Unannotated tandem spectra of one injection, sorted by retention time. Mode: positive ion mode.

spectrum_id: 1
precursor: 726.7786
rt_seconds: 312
MZ: [86.0989,156.1416,159.0950,231.1745,251.1559,269.2282,297.2236,364.2424,574.3824,717.3944]
rel_int: [0.185,1.000,0.528,0.186,0.351,0.276,0.343,0.352,0.218,0.276]

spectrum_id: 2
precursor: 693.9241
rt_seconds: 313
MZ: [156.1406,188.0737,205.1010,211.1467,292.1342,321.1989,376.2043,434.2852,644.4233,645.4280]
rel_int: [0.708,0.628,0.702,0.353,0.922,0.702,0.420,1.000,0.692,0.349]

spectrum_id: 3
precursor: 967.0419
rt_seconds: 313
MZ: [217.1395,227.1063,245.1356,263.1445,326.1780,341.1861,455.2714,475.2328,583.3372,638.3636]
rel_int: [0.403,0.686,0.422,0.405,0.650,0.480,0.462,0.636,1.000,0.485]

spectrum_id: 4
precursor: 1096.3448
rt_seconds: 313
MZ: [120.0826,216.1027,244.1338,245.1324,341.1888,342.1917,395.2023,395.2372,475.2309,488.2616]
rel_int: [0.064,0.063,0.266,0.059,1.000,0.220,0.050,0.053,0.112,0.071]

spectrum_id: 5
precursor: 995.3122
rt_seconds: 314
MZ: [197.1323,213.1647,227.1075,296.2017,326.1781,455.2738,475.2321,583.3372,584.3406,638.3636]
rel_int: [0.309,0.329,0.655,0.297,0.532,0.362,0.921,1.000,0.348,0.471]

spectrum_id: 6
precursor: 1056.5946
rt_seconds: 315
MZ: [120.0830,169.1367,244.1343,245.1184,326.1773,341.1894,342.1917,583.3370,584.3423,827.4484]
rel_int: [0.130,0.094,0.291,0.547,0.184,1.000,0.213,0.269,0.101,0.120]

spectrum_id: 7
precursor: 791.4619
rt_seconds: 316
MZ: [120.0823,199.1107,217.1373,227.1074,265.1579,298.1842,326.1804,491.2586,492.2661,776.4954]
rel_int: [0.117,0.233,0.134,1.000,0.189,0.116,0.441,0.562,0.184,0.151]

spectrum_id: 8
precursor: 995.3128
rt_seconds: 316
MZ: [197.1338,213.1629,227.1062,326.1765,392.2012,455.2755,475.2332,583.3364,638.3630,640.3780]
rel_int: [0.335,0.338,0.581,0.524,0.445,0.395,1.000,0.943,0.428,0.454]

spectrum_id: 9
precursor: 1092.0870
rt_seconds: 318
MZ: [120.0836,244.1342,245.1359,341.1889,342.1917,395.2017,413.2114,488.2601,526.2844]
rel_int: [0.048,0.241,0.040,1.000,0.177,0.073,0.085,0.059,0.064]

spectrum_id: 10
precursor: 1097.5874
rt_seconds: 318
MZ: [244.1337,245.1351,341.1887,342.1920,395.2015,395.2337,413.2132,488.2612,508.2870,526.2823]
rel_int: [0.231,0.051,1.000,0.229,0.112,0.048,0.148,0.056,0.069,0.067]

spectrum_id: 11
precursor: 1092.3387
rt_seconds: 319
MZ: [120.0832,244.1343,245.1358,341.1889,342.1912,395.2017,395.2355,413.2120,488.2592,526.2841]
rel_int: [0.045,0.243,0.041,1.000,0.187,0.066,0.048,0.078,0.049,0.060]

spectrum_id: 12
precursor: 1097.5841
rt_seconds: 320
MZ: [120.0841,244.1334,245.1356,341.1890,342.1925,395.2008,413.2109,488.2599,508.2874,526.2853]
rel_int: [0.064,0.262,0.053,1.000,0.233,0.120,0.173,0.063,0.065,0.058]

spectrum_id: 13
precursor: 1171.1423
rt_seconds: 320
MZ: [216.1026,323.1754,329.1870,341.1892,410.2148,491.2746,526.2831,543.3208,640.3806,641.3820]
rel_int: [0.243,0.263,0.146,0.306,0.277,0.197,0.168,0.167,1.000,0.288]

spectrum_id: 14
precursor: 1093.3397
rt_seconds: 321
MZ: [120.0836,244.1341,341.1894,342.1926,395.2016,395.2349,413.2124,488.2596,508.2858,526.2853]
rel_int: [0.048,0.252,1.000,0.193,0.064,0.047,0.087,0.044,0.041,0.060]

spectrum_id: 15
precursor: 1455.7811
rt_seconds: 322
MZ: [244.1347,341.1888,342.1939,488.2612,1455.7811]
rel_int: [0.129,1.000,0.180,0.073,0.113]

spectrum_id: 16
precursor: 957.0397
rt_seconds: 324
MZ: [226.1226,227.1069,326.1778,340.1684,342.1874,455.2738,475.2321,583.3364,584.3405,638.3630]
rel_int: [0.400,0.736,0.574,0.785,0.395,0.402,0.936,1.000,0.373,0.488]

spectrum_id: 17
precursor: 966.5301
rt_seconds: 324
MZ: [217.1385,226.1239,227.1070,235.1477,245.1323,326.1783,340.1696,453.2567,475.2338,583.3379]
rel_int: [0.687,0.576,0.819,0.651,0.536,0.560,1.000,0.618,0.840,0.642]

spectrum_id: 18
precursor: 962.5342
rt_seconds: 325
MZ: [217.1368,226.1232,227.1073,235.1491,245.1321,263.1453,326.1786,340.1674,475.2321,583.3358]
rel_int: [0.387,0.408,0.697,0.357,0.394,0.406,0.506,0.807,1.000,0.587]

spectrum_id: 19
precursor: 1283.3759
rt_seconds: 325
MZ: [227.1075,326.1786,475.2313,476.2345,583.3361,638.3630,1056.0851,1056.5861,1057.5607,1058.5651]
rel_int: [0.259,0.270,1.000,0.250,0.403,0.210,0.171,0.167,0.296,0.150]

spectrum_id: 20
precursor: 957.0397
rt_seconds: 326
MZ: [226.1235,227.1069,249.1315,326.1758,340.1690,453.2542,455.2742,475.2322,583.3358,638.3630]
rel_int: [0.366,0.819,0.328,0.528,0.654,0.333,0.374,0.968,1.000,0.355]

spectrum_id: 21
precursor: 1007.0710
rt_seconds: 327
MZ: [201.1261,227.1075,249.1321,300.1974,326.1783,340.1681,453.2517,475.2320,583.3352,638.3643]
rel_int: [0.316,0.625,0.311,0.533,0.491,0.495,0.352,1.000,0.819,0.407]

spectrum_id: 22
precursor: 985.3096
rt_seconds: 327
MZ: [227.1078,326.1776,340.1688,342.1880,453.2538,455.2740,475.2325,583.3360,584.3375,638.3624]
rel_int: [0.658,0.554,0.443,0.286,0.354,0.361,1.000,0.902,0.305,0.376]

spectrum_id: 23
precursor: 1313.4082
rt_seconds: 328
MZ: [227.1065,326.1778,475.2320,476.2342,583.3361,584.3392,638.3645,1032.6310,1057.5593,1058.5635]
rel_int: [0.271,0.264,1.000,0.252,0.609,0.189,0.215,0.233,0.415,0.245]

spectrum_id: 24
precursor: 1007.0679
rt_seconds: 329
MZ: [120.0827,201.1285,227.1070,300.1977,326.1772,340.1666,453.2538,455.2715,475.2320,583.3347]
rel_int: [0.327,0.384,0.552,0.607,0.541,0.551,0.326,0.306,1.000,0.761]

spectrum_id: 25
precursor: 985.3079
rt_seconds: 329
MZ: [120.0825,136.0781,227.1067,326.1776,340.1690,453.2545,475.2285,583.3361,584.3387,638.3613]
rel_int: [0.322,0.337,0.788,0.579,0.632,0.385,1.000,0.915,0.330,0.306]

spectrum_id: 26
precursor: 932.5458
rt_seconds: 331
MZ: [120.0831,129.1055,136.0789,169.1366,183.1526,187.1470,197.1352,216.1383,231.1735,296.1642]
rel_int: [1.000,0.740,0.682,0.498,0.305,0.388,0.341,0.290,0.339,0.311]

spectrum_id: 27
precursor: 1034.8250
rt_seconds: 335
MZ: [227.1075,326.1768,340.1681,383.2345,411.2312,455.2734,475.2323,574.2973,583.3389,1032.6367]
rel_int: [0.504,0.434,0.291,0.628,1.000,0.266,0.852,0.481,0.582,0.266]

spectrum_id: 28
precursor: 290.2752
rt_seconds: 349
MZ: [88.0776,118.0888,122.0830,242.2527,243.2591,272.2583,290.2715]
rel_int: [0.148,0.091,0.051,1.000,0.158,0.054,0.413]

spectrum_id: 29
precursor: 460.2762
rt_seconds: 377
MZ: [107.0888,119.0871,120.0905,129.0559,133.0681,135.0827,147.0707,281.1497,415.2163]
rel_int: [0.188,1.000,0.122,0.090,0.053,0.522,0.079,0.051,0.057]

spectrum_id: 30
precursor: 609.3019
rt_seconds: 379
MZ: [119.0874,120.0909,135.0825,138.0676,147.0687,195.0898,196.0954,324.1474,437.1919]
rel_int: [0.625,0.052,0.351,0.068,0.068,1.000,0.160,0.060,0.083]

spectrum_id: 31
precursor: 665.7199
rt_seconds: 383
MZ: [120.0820,371.1927,403.1795,540.0060,585.3233,622.0383,623.0441,624.0383]
rel_int: [0.155,0.144,0.061,0.067,0.056,1.000,0.219,0.062]

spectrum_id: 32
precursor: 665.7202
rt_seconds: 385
MZ: [86.0975,120.0844,272.1418,371.1978,469.2710,540.0172,613.3280,621.9293,622.0439,623.0420]
rel_int: [0.042,0.096,0.046,0.064,0.052,0.070,0.109,0.047,1.000,0.154]

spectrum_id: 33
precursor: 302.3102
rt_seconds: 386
MZ: [70.0672,88.0756,106.0874,110.0728,120.0830,211.1218,249.1523,284.2973,302.3104]
rel_int: [0.056,0.055,0.100,0.050,0.062,0.053,0.039,0.124,1.000]

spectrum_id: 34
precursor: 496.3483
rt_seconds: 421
MZ: [104.1081,124.9982,184.0758,185.0793,313.2771,496.3485]
rel_int: [0.191,0.047,1.000,0.077,0.048,0.183]

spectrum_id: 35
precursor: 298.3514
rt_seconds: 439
MZ: [158.1914,186.2235,187.2274,298.3505]
rel_int: [0.106,0.140,0.027,1.000]

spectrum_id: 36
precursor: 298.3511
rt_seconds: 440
MZ: [120.0844,156.1748,158.1896,186.2254,298.3516]
rel_int: [0.029,0.027,0.165,0.190,1.000]

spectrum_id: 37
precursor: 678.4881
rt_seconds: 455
MZ: [89.0620,121.0666,133.0874,165.0927,177.1136,247.2088,291.2353,292.2379,661.4584,678.4888]
rel_int: [0.501,0.246,0.997,0.223,0.407,0.939,1.000,0.313,0.332,0.581]

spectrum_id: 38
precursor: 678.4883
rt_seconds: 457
MZ: [89.0617,133.0878,165.0929,177.1145,247.2096,291.2370,292.2395,661.4653,662.4658,678.4909]
rel_int: [0.327,0.918,0.170,0.333,0.806,1.000,0.194,0.352,0.154,0.488]

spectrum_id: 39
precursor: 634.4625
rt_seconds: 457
MZ: [89.0618,133.0874,165.0928,177.1144,247.2091,248.2128,291.2363,292.2388,617.4329,634.4620]
rel_int: [0.262,0.869,0.255,0.408,0.799,0.190,1.000,0.194,0.336,0.289]

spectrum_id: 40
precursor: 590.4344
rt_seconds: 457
MZ: [89.0613,121.0668,133.0876,165.0932,177.1152,247.2094,291.2367,292.2401,447.2657,573.4087]
rel_int: [0.237,0.211,0.762,0.274,0.320,0.841,1.000,0.222,0.229,0.337]

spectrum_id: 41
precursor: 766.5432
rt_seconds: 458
MZ: [89.0619,121.0683,133.0871,177.1144,221.1427,247.2101,291.2347,292.2390,749.5127,766.5425]
rel_int: [0.287,0.220,0.674,0.461,0.342,0.817,0.748,0.281,0.330,1.000]

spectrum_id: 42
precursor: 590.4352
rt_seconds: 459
MZ: [89.0614,121.0662,133.0879,165.0934,177.1147,247.2088,291.2350,292.2377,447.2646,573.4070]
rel_int: [0.332,0.269,0.982,0.360,0.351,1.000,0.992,0.196,0.270,0.328]

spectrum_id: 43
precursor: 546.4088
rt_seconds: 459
MZ: [89.0620,121.0661,133.0877,165.0938,177.1160,247.2091,291.2354,292.2391,403.2386,529.3779]
rel_int: [0.298,0.432,0.654,0.320,0.326,1.000,0.832,0.214,0.236,0.280]

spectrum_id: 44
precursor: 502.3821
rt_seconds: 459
MZ: [89.0619,121.0678,133.0882,165.0931,177.1137,247.2090,248.2104,291.2361,359.2143,485.3488]
rel_int: [0.270,0.512,0.730,0.660,0.234,0.881,0.227,1.000,0.714,0.281]

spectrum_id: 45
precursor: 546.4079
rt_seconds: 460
MZ: [89.0622,121.0664,133.0882,165.0927,177.1133,247.2094,291.2362,292.2377,403.2383,529.3848]
rel_int: [0.438,0.549,0.686,0.479,0.247,0.988,1.000,0.263,0.278,0.315]

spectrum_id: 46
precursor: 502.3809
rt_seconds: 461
MZ: [89.0623,121.0670,133.0874,165.0931,209.1226,247.2082,248.2128,291.2377,323.2599,359.2093]
rel_int: [0.256,0.822,0.508,0.706,0.290,1.000,0.236,0.847,0.270,0.833]

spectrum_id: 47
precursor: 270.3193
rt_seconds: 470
MZ: [71.0874,85.1043,270.3196]
rel_int: [0.032,0.112,1.000]

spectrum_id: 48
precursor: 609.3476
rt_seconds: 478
MZ: [467.3970,609.3460]
rel_int: [0.038,1.000]

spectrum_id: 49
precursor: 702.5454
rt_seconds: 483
MZ: [87.0470,89.0615,133.0887,177.1163,221.1404,459.2836,503.3145,504.3160,702.5491]
rel_int: [0.100,0.601,1.000,0.598,0.169,0.102,0.439,0.112,0.276]

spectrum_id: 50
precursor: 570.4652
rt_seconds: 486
MZ: [89.0624,133.0884,134.0922,177.1140,221.1400,283.1714,327.2021,354.2268,371.2322,372.2390]
rel_int: [0.336,1.000,0.071,0.439,0.077,0.059,0.080,0.053,0.596,0.094]

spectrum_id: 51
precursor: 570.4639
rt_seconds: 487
MZ: [89.0615,133.0877,134.0935,177.1145,221.1406,239.1505,313.2756,327.2066,371.2347,372.2354]
rel_int: [0.542,1.000,0.081,0.396,0.075,0.066,0.067,0.091,0.611,0.112]

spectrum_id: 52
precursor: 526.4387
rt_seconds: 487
MZ: [89.0624,133.0881,134.0902,177.1137,221.1390,239.1486,283.1844,327.2067,328.2094]
rel_int: [0.391,1.000,0.086,0.282,0.052,0.065,0.088,0.598,0.134]

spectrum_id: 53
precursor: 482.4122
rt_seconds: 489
MZ: [89.0615,133.0874,134.0928,177.1140,283.1762,284.1832,365.1133]
rel_int: [0.660,1.000,0.210,0.280,0.641,0.198,0.101]

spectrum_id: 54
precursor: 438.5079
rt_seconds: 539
MZ: [62.5501,438.5077]
rel_int: [0.049,1.000]

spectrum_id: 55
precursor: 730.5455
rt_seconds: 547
MZ: [125.0008,184.0399,184.0753,185.0773,587.5121,588.5141,730.5403]
rel_int: [0.046,0.060,1.000,0.070,0.129,0.048,0.124]

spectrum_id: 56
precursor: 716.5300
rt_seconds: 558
MZ: [263.2410,306.2827,337.2787,573.4924,575.5087,576.5124,577.5186]
rel_int: [0.058,0.049,0.043,0.058,1.000,0.435,0.137]

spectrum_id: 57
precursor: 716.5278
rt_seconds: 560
MZ: [239.2392,263.2401,306.2810,575.5092,576.5147,577.5202]
rel_int: [0.052,0.059,0.052,1.000,0.450,0.104]

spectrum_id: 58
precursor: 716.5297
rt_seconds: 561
MZ: [239.2400,263.2406,306.2818,313.2760,337.2768,575.5079,576.5116,577.5172]
rel_int: [0.052,0.049,0.054,0.044,0.041,1.000,0.426,0.100]

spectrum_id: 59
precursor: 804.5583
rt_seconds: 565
MZ: [146.9838,184.0757,599.5084,621.4910,622.4950,623.5042,745.4865,746.4885,747.4925,804.5583]
rel_int: [0.893,0.197,0.271,0.789,0.353,0.144,0.650,0.357,0.118,1.000]

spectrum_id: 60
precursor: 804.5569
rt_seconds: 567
MZ: [146.9830,184.0736,599.5101,600.5128,621.4915,622.4956,745.4859,746.4880,747.4943,804.5605]
rel_int: [0.777,0.102,0.221,0.107,0.694,0.341,0.674,0.279,0.127,1.000]

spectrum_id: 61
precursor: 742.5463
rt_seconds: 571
MZ: [164.0097,265.2564,306.2818,307.2855,337.2767,599.5083,601.5245,602.5296,603.5397,604.5443]
rel_int: [0.125,0.084,0.485,0.099,0.118,0.108,1.000,0.425,0.222,0.077]

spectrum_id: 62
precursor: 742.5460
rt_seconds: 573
MZ: [135.1187,306.2829,307.2837,337.2762,339.2944,575.5148,599.5143,601.5243,602.5294,603.5327]
rel_int: [0.050,0.372,0.099,0.076,0.049,0.050,0.050,1.000,0.406,0.167]

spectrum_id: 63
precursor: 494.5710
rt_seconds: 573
MZ: [184.0744,494.5716]
rel_int: [0.054,1.000]

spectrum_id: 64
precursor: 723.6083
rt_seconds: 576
MZ: [306.2850,549.4991,551.5072,579.5286,723.6081]
rel_int: [0.031,0.020,0.041,0.022,1.000]

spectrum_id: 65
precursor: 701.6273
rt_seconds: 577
MZ: [145.1047,384.3288,385.3321,401.3559,402.3639,665.6103,666.6000,698.9811,699.4818,699.9746]
rel_int: [0.060,1.000,0.363,0.327,0.117,0.252,0.134,0.067,0.069,0.062]

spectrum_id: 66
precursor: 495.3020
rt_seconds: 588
MZ: [494.5716,495.3089,495.5738]
rel_int: [1.000,0.107,0.302]

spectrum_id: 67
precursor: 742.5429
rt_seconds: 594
MZ: [184.0744,306.2807,307.2873,308.2980,571.4760,572.4813,601.5233,602.5259,603.5351,604.5451]
rel_int: [1.000,0.584,0.161,0.188,0.881,0.367,0.835,0.413,0.190,0.094]

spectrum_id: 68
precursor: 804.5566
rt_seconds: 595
MZ: [146.9827,184.0746,185.0785,599.5084,621.4924,622.4965,623.5062,745.4800,746.4900,804.5586]
rel_int: [0.230,1.000,0.077,0.071,0.183,0.099,0.060,0.170,0.085,0.241]

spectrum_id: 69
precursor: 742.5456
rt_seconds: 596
MZ: [184.0744,306.2811,307.2838,308.2977,311.2610,571.4764,572.4792,601.5231,602.5262,603.5369]
rel_int: [1.000,0.518,0.111,0.162,0.092,0.649,0.267,0.771,0.309,0.191]

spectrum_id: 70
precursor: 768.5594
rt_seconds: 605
MZ: [184.0734,195.0046,593.4602,594.4685,627.5388,628.5441,629.5469,630.5611,765.4700,766.4754]
rel_int: [0.165,0.840,0.105,0.063,1.000,0.478,0.247,0.076,0.127,0.086]

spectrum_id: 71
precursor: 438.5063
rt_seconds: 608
MZ: [438.5051]
rel_int: [1.000]

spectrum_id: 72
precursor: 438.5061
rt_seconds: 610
MZ: [438.5079]
rel_int: [1.000]

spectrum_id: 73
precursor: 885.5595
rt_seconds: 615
MZ: [547.2394,548.2402,606.2533,607.2585,608.2629,609.2680,857.5638,885.5499]
rel_int: [0.164,0.061,0.101,1.000,0.390,0.092,0.044,0.104]

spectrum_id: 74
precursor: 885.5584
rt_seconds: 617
MZ: [547.2373,548.2354,579.2652,606.2486,607.2582,608.2645,609.2668,885.5554]
rel_int: [0.164,0.058,0.055,0.090,1.000,0.400,0.095,0.081]

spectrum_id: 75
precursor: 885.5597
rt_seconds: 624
MZ: [547.2369,548.2406,579.2645,606.2497,607.2598,608.2618,609.2646,857.5648,885.5531]
rel_int: [0.132,0.076,0.063,0.113,1.000,0.359,0.103,0.044,0.084]

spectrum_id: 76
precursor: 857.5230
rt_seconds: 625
MZ: [283.0206,284.0244,575.5063,576.5120,597.4915,857.5180]
rel_int: [1.000,0.059,0.238,0.099,0.065,0.236]

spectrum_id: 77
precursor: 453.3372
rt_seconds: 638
MZ: [187.0370,188.0405,453.3392]
rel_int: [1.000,0.074,0.102]

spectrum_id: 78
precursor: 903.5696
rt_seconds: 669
MZ: [537.2540,538.2573,565.2521,607.2645,624.2633,625.2695,626.2720,885.5607,901.6013,903.5671]
rel_int: [0.097,0.242,0.264,0.111,0.094,0.793,0.321,0.197,0.220,1.000]

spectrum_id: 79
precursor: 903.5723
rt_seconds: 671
MZ: [537.2581,538.2615,565.2507,566.2523,607.2559,625.2687,626.2720,885.5536,886.5610,903.5690]
rel_int: [0.125,0.196,0.197,0.110,0.120,0.680,0.364,0.187,0.134,1.000]

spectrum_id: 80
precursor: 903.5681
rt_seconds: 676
MZ: [537.2545,538.2605,565.2465,566.2527,607.2595,625.2701,626.2713,885.5597,886.5619,903.5684]
rel_int: [0.138,0.296,0.221,0.120,0.132,0.784,0.331,0.180,0.160,1.000]

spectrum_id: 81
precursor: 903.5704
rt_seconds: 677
MZ: [537.2538,538.2611,565.2490,581.2827,607.2590,625.2706,626.2736,885.5605,886.5593,903.5695]
rel_int: [0.125,0.305,0.260,0.096,0.134,0.840,0.354,0.207,0.124,1.000]

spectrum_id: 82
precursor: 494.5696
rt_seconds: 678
MZ: [318.7968,426.8061,494.5692]
rel_int: [0.033,0.031,1.000]

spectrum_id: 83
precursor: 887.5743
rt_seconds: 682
MZ: [559.2372,591.2631,592.2667,593.2706,608.2668,609.2729,610.2767,869.5618,870.5676,887.5734]
rel_int: [0.079,1.000,0.394,0.089,0.176,0.567,0.178,0.117,0.119,0.406]

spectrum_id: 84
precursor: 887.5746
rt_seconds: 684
MZ: [531.2448,549.2552,591.2657,592.2673,608.2687,609.2739,610.2784,869.5625,870.5664,887.5749]
rel_int: [0.100,0.078,1.000,0.393,0.175,0.486,0.215,0.093,0.099,0.338]

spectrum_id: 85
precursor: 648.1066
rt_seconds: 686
MZ: [365.1049,632.7584,648.1100]
rel_int: [0.051,0.050,1.000]

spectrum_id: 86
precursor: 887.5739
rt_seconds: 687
MZ: [531.2427,591.2642,592.2679,593.2706,608.2685,609.2754,610.2775,869.5632,870.5650,887.5746]
rel_int: [0.089,1.000,0.391,0.087,0.178,0.532,0.200,0.125,0.091,0.396]

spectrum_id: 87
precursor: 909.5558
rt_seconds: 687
MZ: [537.2311,555.2432,581.2284,587.2651,613.2440,614.2527,631.2569,632.2590,633.2628,909.5557]
rel_int: [0.228,0.217,0.111,0.152,0.155,0.061,0.970,0.534,0.100,1.000]

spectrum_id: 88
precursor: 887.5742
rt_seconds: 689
MZ: [531.2438,549.2527,591.2648,592.2677,608.2668,609.2752,610.2786,869.5641,870.5677,887.5743]
rel_int: [0.085,0.085,1.000,0.380,0.167,0.513,0.190,0.120,0.084,0.366]

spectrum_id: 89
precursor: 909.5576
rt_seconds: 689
MZ: [537.2297,555.2386,556.2380,581.2212,587.2672,613.2441,631.2565,632.2598,633.2636,909.5575]
rel_int: [0.203,0.153,0.078,0.134,0.149,0.201,1.000,0.422,0.101,0.968]

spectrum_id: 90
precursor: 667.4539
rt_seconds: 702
MZ: [563.3870,651.4398,667.4535]
rel_int: [0.042,0.041,1.000]

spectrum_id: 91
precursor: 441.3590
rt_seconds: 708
MZ: [135.0038,438.5072,441.3594]
rel_int: [0.162,0.054,1.000]

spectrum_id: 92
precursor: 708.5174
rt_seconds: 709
MZ: [495.2711,496.2734,551.3330,552.3363,553.3398,607.3989,608.3977,663.4562,664.4623,665.4631]
rel_int: [0.560,0.245,0.918,0.311,0.096,1.000,0.393,0.725,0.532,0.103]

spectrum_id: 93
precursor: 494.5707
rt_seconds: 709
MZ: [492.5575,494.5722]
rel_int: [0.077,1.000]

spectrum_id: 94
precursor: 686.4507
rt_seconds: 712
MZ: [481.3088,670.7953,683.4395,686.4489]
rel_int: [0.040,0.052,0.059,1.000]

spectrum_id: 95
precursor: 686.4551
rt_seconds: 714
MZ: [670.7883,671.1147,686.4515]
rel_int: [0.081,0.051,1.000]

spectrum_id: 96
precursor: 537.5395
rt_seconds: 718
MZ: [281.2976,282.2812,283.2846,299.3082,300.3136]
rel_int: [0.103,1.000,0.154,0.250,0.043]

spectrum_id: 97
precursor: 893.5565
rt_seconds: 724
MZ: [539.2445,540.2485,541.2529,583.2382,615.2600,616.2648,893.5606]
rel_int: [1.000,0.383,0.067,0.041,0.335,0.155,0.406]

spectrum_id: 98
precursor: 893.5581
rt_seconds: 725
MZ: [539.2449,540.2493,541.2513,614.2530,615.2597,616.2634,893.5583]
rel_int: [1.000,0.376,0.072,0.040,0.283,0.081,0.348]

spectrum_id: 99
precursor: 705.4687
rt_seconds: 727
MZ: [475.2892,510.3336,690.1381,690.4631,690.7930,703.5690,705.4698]
rel_int: [0.068,0.069,0.104,0.086,0.111,0.107,1.000]

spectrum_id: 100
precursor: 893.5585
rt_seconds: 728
MZ: [539.2452,540.2483,541.2504,614.2538,615.2609,616.2672,893.5602]
rel_int: [1.000,0.367,0.083,0.042,0.284,0.107,0.429]

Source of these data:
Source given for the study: food metagenome
Acquired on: maXis
Setting: solid material, frozen
Material: Sour_cream
Extract: ethanol-water (19:1)
Method: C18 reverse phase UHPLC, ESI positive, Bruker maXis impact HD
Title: GFOP - Food - Beverage - Data set 1
Repository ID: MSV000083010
